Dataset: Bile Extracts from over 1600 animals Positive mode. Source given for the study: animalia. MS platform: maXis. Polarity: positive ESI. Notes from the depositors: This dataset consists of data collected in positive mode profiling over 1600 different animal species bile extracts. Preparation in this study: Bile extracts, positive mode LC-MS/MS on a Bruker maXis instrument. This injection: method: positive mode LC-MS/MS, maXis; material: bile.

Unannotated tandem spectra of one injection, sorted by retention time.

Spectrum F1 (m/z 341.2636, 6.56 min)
# INTENSE (> 20 %)
181.069 / 209.099 / 223.112 / 341.264
# MODERATE (5–20 %)
125.004 / 139.020 / 159.113 / 182.066 / 183.061 / 193.105 / 195.084 / 210.105 / 293.202 / 322.304 / 327.077
# FAINT (≤ 5 %)
109.100 / 117.075 / 133.104 / 194.111 / 211.093 / 225.111 / 322.283

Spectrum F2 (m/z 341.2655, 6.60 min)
# INTENSE (> 20 %)
181.069 / 195.082 / 209.100 / 341.266
# MODERATE (5–20 %)
125.002 / 139.020 / 182.070 / 184.078 / 196.085 / 197.077 / 223.113 / 251.040 / 293.194 / 322.306 / 323.312
# FAINT (≤ 5 %)
111.029 / 112.080 / 147.115 / 183.065 / 228.079 / 275.185 / 321.147

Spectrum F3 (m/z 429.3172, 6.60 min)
# INTENSE (> 20 %)
429.317
# MODERATE (5–20 %)
135.124 / 371.156
# FAINT (≤ 5 %)
95.084 / 97.104 / 132.107 / 142.132 / 145.096 / 149.060 / 161.096 / 165.129 / 213.158 / 245.143 / 262.109 / 285.180 / 311.312 / 394.354 / 427.254

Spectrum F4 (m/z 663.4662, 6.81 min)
# INTENSE (> 20 %)
663.463
# FAINT (≤ 5 %)
163.108 / 184.072 / 319.213 / 333.185 / 333.241 / 334.245 / 337.097 / 339.241 / 343.211 / 348.184 / 355.219 / 361.183 / 368.281 / 381.292 / 397.169 / 425.207 / 622.042 / 631.418 / 660.389 / 661.379 / 661.421

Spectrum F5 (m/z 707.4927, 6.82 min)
# INTENSE (> 20 %)
707.494
# MODERATE (5–20 %)
184.076 / 425.211 / 705.457
# FAINT (≤ 5 %)
110.095 / 111.057 / 185.078 / 209.119 / 226.960 / 233.078 / 317.202 / 357.242 / 357.293 / 360.282 / 365.194 / 379.277 / 381.251 / 381.296 / 455.337 / 603.437 / 644.013 / 705.382

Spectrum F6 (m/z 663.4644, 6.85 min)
# INTENSE (> 20 %)
663.463
# FAINT (≤ 5 %)
125.099 / 147.119 / 161.110 / 179.093 / 184.085 / 200.957 / 333.228 / 334.232 / 337.099 / 337.222 / 337.257 / 338.100 / 339.213 / 340.116 / 351.194 / 367.210 / 377.222 / 459.296 / 660.405 / 661.353 / 661.412

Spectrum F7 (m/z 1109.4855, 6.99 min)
# INTENSE (> 20 %)
273.027 / 385.151 / 386.155
# MODERATE (5–20 %)
274.033
# FAINT (≤ 5 %)
291.038 / 387.160 / 403.163

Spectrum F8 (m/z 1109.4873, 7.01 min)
# INTENSE (> 20 %)
273.027 / 385.151 / 386.155
# MODERATE (5–20 %)
274.030
# FAINT (≤ 5 %)
291.039 / 387.154 / 403.163 / 426.180

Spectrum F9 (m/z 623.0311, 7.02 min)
# INTENSE (> 20 %)
393.974 / 455.986 / 475.992 / 477.988 / 540.003 / 558.014 / 623.034
# MODERATE (5–20 %)
125.994 / 269.936 / 289.943 / 290.928 / 331.956 / 333.954 / 351.958 / 352.946 / 353.949 / 373.960 / 391.973 / 413.975 / 415.961 / 478.980 / 541.012

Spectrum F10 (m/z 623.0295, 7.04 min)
# INTENSE (> 20 %)
393.969 / 475.990 / 477.989 / 540.005 / 558.020 / 623.028
# MODERATE (5–20 %)
287.951 / 289.948 / 290.938 / 331.951 / 351.958 / 353.961 / 354.940 / 373.964 / 413.977 / 415.971 / 455.986 / 457.989 / 541.010 / 559.014
# FAINT (≤ 5 %)
539.889 / 621.396

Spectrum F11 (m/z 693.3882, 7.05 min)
# INTENSE (> 20 %)
273.032 / 331.222 / 332.225
# MODERATE (5–20 %)
251.048 / 331.177 / 333.237 / 335.250 / 385.158 / 690.382 / 691.363 / 691.460
# FAINT (≤ 5 %)
142.080 / 184.076 / 299.202 / 331.138 / 361.237 / 379.248 / 381.289 / 383.230 / 388.289 / 494.336 / 575.338

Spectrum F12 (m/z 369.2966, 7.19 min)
# INTENSE (> 20 %)
369.296
# MODERATE (5–20 %)
350.341 / 351.341
# FAINT (≤ 5 %)
112.061 / 112.079 / 113.078 / 149.133 / 154.123 / 168.137 / 173.072 / 197.174 / 227.131 / 238.174 / 274.943 / 281.038 / 283.253 / 352.344 / 367.196

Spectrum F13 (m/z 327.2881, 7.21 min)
# INTENSE (> 20 %)
95.052 / 121.104 / 152.064 / 153.065 / 175.013 / 215.028 / 228.097 / 233.033 / 234.025 / 251.043 / 325.273
# MODERATE (5–20 %)
147.115 / 151.153 / 168.048 / 171.078 / 187.227 / 201.168 / 227.173 / 229.104 / 232.975 / 279.229 / 325.196

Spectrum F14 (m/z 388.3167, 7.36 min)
# INTENSE (> 20 %)
149.023 / 388.315
# FAINT (≤ 5 %)
219.110 / 251.045 / 296.333 / 327.085 / 344.208 / 349.059 / 386.318

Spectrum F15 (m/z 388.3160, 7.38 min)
# INTENSE (> 20 %)
388.316
# MODERATE (5–20 %)
149.022 / 251.036
# FAINT (≤ 5 %)
105.082 / 110.107 / 132.077 / 147.113 / 153.072 / 184.073 / 225.220 / 302.300 / 327.075

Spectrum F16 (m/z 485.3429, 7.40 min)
# INTENSE (> 20 %)
275.106 / 485.339
# MODERATE (5–20 %)
275.067 / 427.335 / 483.366
# FAINT (≤ 5 %)
95.072 / 109.097 / 159.072 / 170.079 / 210.182 / 215.032 / 217.111 / 339.271 / 342.195 / 367.286 / 441.326 / 465.222 / 482.429 / 483.258 / 483.303

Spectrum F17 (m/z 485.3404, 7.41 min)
# INTENSE (> 20 %)
275.109 / 485.344
# MODERATE (5–20 %)
276.119 / 427.338 / 483.362
# FAINT (≤ 5 %)
97.107 / 109.107 / 111.083 / 133.098 / 145.106 / 154.094 / 189.158 / 217.053 / 235.215 / 275.055 / 324.965 / 377.255 / 415.219 / 427.223 / 444.302 / 451.397 / 483.328

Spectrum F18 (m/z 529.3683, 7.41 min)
# INTENSE (> 20 %)
319.133 / 529.367
# MODERATE (5–20 %)
319.092 / 471.364
# FAINT (≤ 5 %)
191.143 / 229.152 / 233.115 / 255.135 / 261.126 / 277.221 / 319.038 / 320.139 / 321.245 / 342.309 / 366.285 / 471.233 / 471.260 / 471.288 / 472.371 / 527.329 / 527.382 / 527.484

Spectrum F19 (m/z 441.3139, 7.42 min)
# INTENSE (> 20 %)
441.318
# MODERATE (5–20 %)
231.081 / 383.324
# FAINT (≤ 5 %)
109.114 / 117.095 / 121.096 / 135.079 / 135.121 / 137.102 / 141.133 / 145.100 / 155.108 / 173.105 / 180.149 / 187.152 / 213.137 / 219.212 / 243.974 / 252.196 / 405.284 / 439.258 / 439.312

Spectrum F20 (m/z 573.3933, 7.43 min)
# INTENSE (> 20 %)
573.390
# MODERATE (5–20 %)
107.052 / 261.141 / 275.161 / 305.148 / 363.162 / 364.169 / 383.231 / 383.295 / 515.403 / 570.311 / 571.242 / 571.291 / 571.334 / 571.374
# FAINT (≤ 5 %)
96.054 / 117.088 / 184.075 / 250.017 / 275.895 / 294.220 / 364.150

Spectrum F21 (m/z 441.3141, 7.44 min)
# INTENSE (> 20 %)
441.319
# FAINT (≤ 5 %)
95.089 / 106.052 / 119.090 / 135.116 / 137.131 / 147.109 / 157.095 / 159.064 / 191.176 / 215.177 / 217.126 / 231.074 / 232.081 / 233.155 / 244.007 / 289.226 / 341.295 / 371.239 / 375.222 / 383.297 / 407.343

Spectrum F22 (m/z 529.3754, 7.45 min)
# INTENSE (> 20 %)
319.137 / 529.370
# MODERATE (5–20 %)
116.960 / 125.094 / 143.098 / 156.089 / 189.105 / 209.188 / 261.129 / 267.279 / 293.216 / 320.108 / 320.138 / 321.251 / 325.123 / 337.231 / 471.353 / 471.391 / 472.376 / 490.288 / 527.189 / 527.338

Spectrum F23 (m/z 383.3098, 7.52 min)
# INTENSE (> 20 %)
383.309
# MODERATE (5–20 %)
203.180 / 349.223
# FAINT (≤ 5 %)
107.088 / 111.874 / 123.080 / 131.076 / 147.111 / 149.135 / 161.142 / 173.120 / 187.148 / 203.023 / 213.162 / 231.213 / 311.305 / 341.131 / 360.235

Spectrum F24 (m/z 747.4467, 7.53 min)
# INTENSE (> 20 %)
184.069 / 747.446
# MODERATE (5–20 %)
335.254 / 353.223 / 409.250 / 745.474
# FAINT (≤ 5 %)
184.030 / 361.181 / 375.287 / 395.218 / 405.335 / 410.254 / 423.305 / 433.292 / 433.337 / 435.279 / 435.346 / 437.208 / 437.291 / 729.427 / 743.474 / 745.376

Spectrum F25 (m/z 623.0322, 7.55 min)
# INTENSE (> 20 %)
455.988 / 477.987 / 540.004 / 558.020 / 623.030
# MODERATE (5–20 %)
287.938 / 289.943 / 290.928 / 331.949 / 349.976 / 351.966 / 353.957 / 391.982 / 393.973 / 395.952 / 413.976 / 415.972 / 475.988 / 541.012 / 557.940 / 559.015 / 621.402

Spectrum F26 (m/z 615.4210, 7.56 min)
# INTENSE (> 20 %)
615.419
# MODERATE (5–20 %)
317.174 / 335.254 / 336.261
# FAINT (≤ 5 %)
140.072 / 184.075 / 211.141 / 269.198 / 296.997 / 317.119 / 321.171 / 339.181 / 343.153 / 346.217 / 395.211 / 525.321 / 546.366 / 553.288 / 613.214 / 613.337 / 613.384 / 613.414

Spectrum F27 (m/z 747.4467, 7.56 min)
# INTENSE (> 20 %)
184.074 / 747.450
# MODERATE (5–20 %)
184.018 / 185.062 / 226.954 / 335.220 / 335.257 / 353.215 / 361.201 / 363.276 / 391.295 / 395.223 / 401.299 / 407.298 / 421.203 / 421.233 / 435.286 / 438.173 / 729.430 / 744.435 / 745.459 / 745.504

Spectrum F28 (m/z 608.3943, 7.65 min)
# INTENSE (> 20 %)
184.072 / 327.226 / 328.230 / 431.348 / 608.396
# MODERATE (5–20 %)
104.106 / 185.078 / 200.952 / 281.152 / 337.171 / 432.358 / 479.297 / 479.323 / 566.354 / 605.363 / 605.406 / 606.406 / 606.451
# FAINT (≤ 5 %)
267.100 / 301.207 / 349.160 / 429.312

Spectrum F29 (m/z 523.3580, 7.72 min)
# INTENSE (> 20 %)
523.359
# MODERATE (5–20 %)
104.106 / 184.073 / 211.097 / 313.273 / 520.371 / 521.335
# FAINT (≤ 5 %)
109.068 / 135.107 / 217.183 / 234.196 / 267.113 / 315.212 / 406.298 / 477.330 / 479.308 / 520.344

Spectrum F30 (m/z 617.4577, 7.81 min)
# INTENSE (> 20 %)
317.168 / 617.456
# MODERATE (5–20 %)
319.188 / 539.982 / 615.431
# FAINT (≤ 5 %)
117.066 / 158.967 / 167.115 / 175.101 / 176.140 / 197.084 / 257.237 / 301.164 / 318.174 / 337.170 / 377.120 / 393.967 / 455.990 / 475.988 / 477.966 / 540.019 / 615.379

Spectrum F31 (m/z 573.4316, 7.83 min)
# INTENSE (> 20 %)
573.429
# MODERATE (5–20 %)
275.164 / 571.370
# FAINT (≤ 5 %)
147.102 / 149.029 / 189.097 / 198.133 / 201.021 / 229.150 / 241.115 / 249.153 / 257.189 / 319.188 / 333.959 / 468.995 / 505.339 / 512.331 / 518.366 / 571.309 / 571.462

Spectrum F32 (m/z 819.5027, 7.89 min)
# INTENSE (> 20 %)
184.073 / 196.998 / 309.121 / 421.243
# MODERATE (5–20 %)
124.997 / 185.077 / 186.081 / 197.997 / 310.123 / 363.245 / 363.282 / 421.165 / 422.239 / 422.309 / 423.265
# FAINT (≤ 5 %)
215.008 / 327.131 / 419.311 / 419.355 / 421.323 / 447.339 / 453.345

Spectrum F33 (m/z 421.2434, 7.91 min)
# INTENSE (> 20 %)
196.996 / 309.114
# MODERATE (5–20 %)
146.983 / 198.002 / 215.006 / 221.050 / 321.141 / 421.240
# FAINT (≤ 5 %)
111.111 / 141.023 / 149.134 / 173.137 / 238.026 / 310.112 / 321.057 / 403.276 / 419.342

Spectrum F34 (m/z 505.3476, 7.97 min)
# INTENSE (> 20 %)
505.347
# MODERATE (5–20 %)
503.356
# FAINT (≤ 5 %)
184.095 / 184.889 / 200.964 / 225.117 / 226.120 / 249.112 / 289.121 / 294.288 / 334.993 / 445.352 / 447.303 / 460.379 / 502.386 / 503.319 / 503.411

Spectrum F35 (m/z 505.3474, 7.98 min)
# INTENSE (> 20 %)
505.348
# FAINT (≤ 5 %)
131.089 / 159.120 / 211.090 / 225.106 / 226.113 / 247.091 / 249.110 / 463.312 / 465.337 / 502.379 / 502.413 / 503.259 / 503.347 / 503.408

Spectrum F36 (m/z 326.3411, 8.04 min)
# INTENSE (> 20 %)
256.260 / 326.337
# MODERATE (5–20 %)
152.067 / 233.033 / 257.263
# FAINT (≤ 5 %)
102.092 / 109.102 / 121.107 / 144.140 / 153.072 / 158.151 / 169.064 / 172.174 / 187.034 / 215.024 / 228.092 / 229.093 / 251.052 / 285.275 / 286.283 / 287.216 / 324.321

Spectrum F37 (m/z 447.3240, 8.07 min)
# INTENSE (> 20 %)
447.330
# MODERATE (5–20 %)
335.218
# FAINT (≤ 5 %)
97.104 / 121.100 / 145.100 / 163.147 / 171.108 / 304.287 / 336.225 / 389.299 / 407.293 / 445.286 / 445.340 / 445.371

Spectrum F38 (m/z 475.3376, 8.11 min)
# INTENSE (> 20 %)
219.100 / 473.368 / 473.414 / 475.333
# MODERATE (5–20 %)
109.104 / 135.004 / 135.119 / 161.133 / 195.140 / 200.956 / 313.307 / 335.258 / 337.161 / 351.283 / 472.313 / 473.296 / 473.324

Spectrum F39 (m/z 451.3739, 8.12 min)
# INTENSE (> 20 %)
449.319 / 451.374
# MODERATE (5–20 %)
448.327
# FAINT (≤ 5 %)
95.086 / 119.084 / 179.137 / 203.167 / 213.166 / 239.182 / 325.303 / 340.242 / 433.335 / 449.164 / 449.254

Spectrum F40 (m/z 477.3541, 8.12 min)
# INTENSE (> 20 %)
219.101 / 477.348
# MODERATE (5–20 %)
135.006 / 169.080 / 193.074 / 193.094 / 211.093 / 321.178 / 397.302 / 475.265 / 475.335 / 475.405
# FAINT (≤ 5 %)
135.119 / 218.089 / 235.189 / 433.410

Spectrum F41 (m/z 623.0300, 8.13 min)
# INTENSE (> 20 %)
393.970 / 475.996 / 477.994 / 540.004 / 558.017 / 621.432 / 623.034
# MODERATE (5–20 %)
274.936 / 289.951 / 329.965 / 331.947 / 333.943 / 351.954 / 353.959 / 373.965 / 413.972 / 415.967 / 455.985 / 456.991 / 457.978 / 541.014 / 620.432

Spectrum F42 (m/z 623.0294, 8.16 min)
# INTENSE (> 20 %)
393.969 / 413.975 / 477.990 / 540.010 / 558.010 / 623.035
# MODERATE (5–20 %)
269.941 / 287.945 / 289.948 / 290.926 / 329.967 / 331.956 / 351.956 / 373.979 / 414.957 / 415.957 / 455.988 / 475.984 / 477.932 / 541.020 / 620.449 / 621.421

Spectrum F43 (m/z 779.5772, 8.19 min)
# INTENSE (> 20 %)
389.299 / 390.305 / 393.294 / 413.264
# MODERATE (5–20 %)
184.075 / 391.299 / 414.264
# FAINT (≤ 5 %)
171.005 / 189.015 / 301.138 / 387.256 / 387.300

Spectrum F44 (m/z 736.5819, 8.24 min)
# INTENSE (> 20 %)
413.263 / 414.266
# MODERATE (5–20 %)
301.139 / 346.305
# FAINT (≤ 5 %)
415.270

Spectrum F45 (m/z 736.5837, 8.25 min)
# INTENSE (> 20 %)
413.263 / 414.267
# MODERATE (5–20 %)
301.139 / 346.305
# FAINT (≤ 5 %)
189.015 / 302.142 / 415.270

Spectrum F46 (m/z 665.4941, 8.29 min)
# INTENSE (> 20 %)
346.305 / 665.495
# MODERATE (5–20 %)
324.325 / 325.326 / 353.230 / 409.249 / 647.487
# FAINT (≤ 5 %)
354.230 / 663.492

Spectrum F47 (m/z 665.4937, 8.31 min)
# INTENSE (> 20 %)
346.306 / 665.496
# MODERATE (5–20 %)
324.325 / 325.329 / 353.226 / 409.252 / 647.480 / 663.474
# FAINT (≤ 5 %)
200.955 / 295.220 / 313.276 / 327.076 / 335.212 / 336.238 / 346.242 / 354.234 / 355.237 / 409.199 / 410.248 / 648.492 / 662.385 / 662.469

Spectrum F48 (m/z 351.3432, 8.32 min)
# INTENSE (> 20 %)
112.076 / 154.123 / 351.343
# MODERATE (5–20 %)
140.108 / 168.138 / 182.154 / 196.170 / 210.183 / 224.201
# FAINT (≤ 5 %)
113.077 / 238.217 / 247.241 / 252.235 / 266.251 / 280.258 / 294.278 / 308.288

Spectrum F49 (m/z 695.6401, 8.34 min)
# INTENSE (> 20 %)
346.308 / 372.321 / 373.323
# MODERATE (5–20 %)
347.311 / 692.520 / 693.521
# FAINT (≤ 5 %)
226.953 / 349.057 / 350.343 / 374.324 / 692.427

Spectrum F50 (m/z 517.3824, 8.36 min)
# INTENSE (> 20 %)
261.145
# MODERATE (5–20 %)
262.149 / 517.379
# FAINT (≤ 5 %)
233.115 / 235.082 / 235.114 / 235.134 / 263.159 / 515.335 / 515.391

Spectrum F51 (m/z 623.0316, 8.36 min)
# INTENSE (> 20 %)
455.991 / 475.987 / 477.984 / 540.005 / 558.005 / 621.448 / 623.030
# MODERATE (5–20 %)
295.223 / 313.266 / 331.956 / 351.958 / 353.945 / 373.963 / 393.965 / 395.965 / 413.978 / 415.959 / 494.016 / 541.002 / 559.016 / 619.455 / 620.415

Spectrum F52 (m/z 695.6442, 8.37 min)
# INTENSE (> 20 %)
346.312 / 372.323 / 373.328 / 693.514
# MODERATE (5–20 %)
216.924 / 347.314 / 349.061 / 350.311 / 350.348 / 373.270 / 692.469 / 692.517
# FAINT (≤ 5 %)
226.956 / 233.069 / 326.892 / 346.216 / 350.253 / 353.225 / 374.320 / 399.218 / 413.231 / 693.375

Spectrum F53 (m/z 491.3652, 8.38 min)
# INTENSE (> 20 %)
491.369
# MODERATE (5–20 %)
184.891 / 235.102 / 235.129 / 489.336 / 489.402
# FAINT (≤ 5 %)
98.098 / 118.972 / 151.084 / 193.084 / 197.082 / 208.124 / 209.114 / 217.119 / 223.067 / 225.114 / 233.105 / 236.085 / 348.321 / 349.241 / 377.174 / 488.338

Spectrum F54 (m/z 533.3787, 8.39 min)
# INTENSE (> 20 %)
533.377
# MODERATE (5–20 %)
249.108
# FAINT (≤ 5 %)
112.077 / 127.042 / 190.924 / 195.096 / 200.950 / 219.114 / 225.105 / 239.126 / 250.104 / 251.123 / 275.140 / 279.155 / 401.301 / 413.264 / 452.353 / 463.297 / 491.371 / 531.317 / 531.347 / 531.406

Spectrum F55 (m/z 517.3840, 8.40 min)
# INTENSE (> 20 %)
261.145 / 262.150 / 517.382
# MODERATE (5–20 %)
114.054 / 184.896 / 225.074 / 225.107 / 233.106 / 235.126 / 370.310 / 377.302 / 514.408 / 515.360 / 515.392 / 515.452
# FAINT (≤ 5 %)
189.090 / 235.096 / 302.158 / 307.160

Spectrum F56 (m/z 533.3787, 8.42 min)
# INTENSE (> 20 %)
533.377
# FAINT (≤ 5 %)
119.076 / 123.121 / 135.003 / 145.105 / 158.959 / 197.133 / 231.088 / 232.154 / 247.045 / 249.102 / 250.113 / 251.121 / 260.932 / 275.132 / 307.961 / 333.205 / 401.329 / 473.355 / 518.382 / 530.375 / 531.396

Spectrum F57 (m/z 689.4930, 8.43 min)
# INTENSE (> 20 %)
689.497
# MODERATE (5–20 %)
184.075 / 321.239 / 350.342 / 687.429 / 687.471
# FAINT (≤ 5 %)
184.042 / 216.925 / 226.958 / 322.247 / 335.216 / 338.334 / 350.067 / 353.227 / 377.264 / 391.237 / 393.264 / 413.269 / 415.268 / 561.407 / 686.457 / 687.535

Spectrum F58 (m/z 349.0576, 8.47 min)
# INTENSE (> 20 %)
112.075 / 140.097 / 154.118
# MODERATE (5–20 %)
111.079 / 113.081 / 135.117 / 139.117 / 168.113 / 168.139 / 182.149 / 197.157 / 210.188 / 224.189 / 238.207 / 252.231 / 266.253 / 280.267 / 308.308

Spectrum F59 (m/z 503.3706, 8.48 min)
# INTENSE (> 20 %)
219.101 / 233.115 / 501.388 / 501.429
# MODERATE (5–20 %)
151.111 / 179.125 / 184.883 / 218.089 / 220.105 / 225.115 / 234.121 / 235.132 / 249.134 / 251.124 / 389.299 / 437.331 / 442.379 / 463.340 / 465.352 / 500.398
# FAINT (≤ 5 %)
363.302 / 461.300

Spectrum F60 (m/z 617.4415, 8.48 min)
# INTENSE (> 20 %)
333.166 / 615.415 / 617.438
# MODERATE (5–20 %)
261.140 / 321.238 / 334.171 / 335.172 / 335.219 / 361.201 / 477.358 / 540.007 / 614.438
# FAINT (≤ 5 %)
211.097 / 291.180 / 317.203 / 319.222 / 345.202 / 359.172 / 362.204 / 363.203 / 549.387 / 615.319
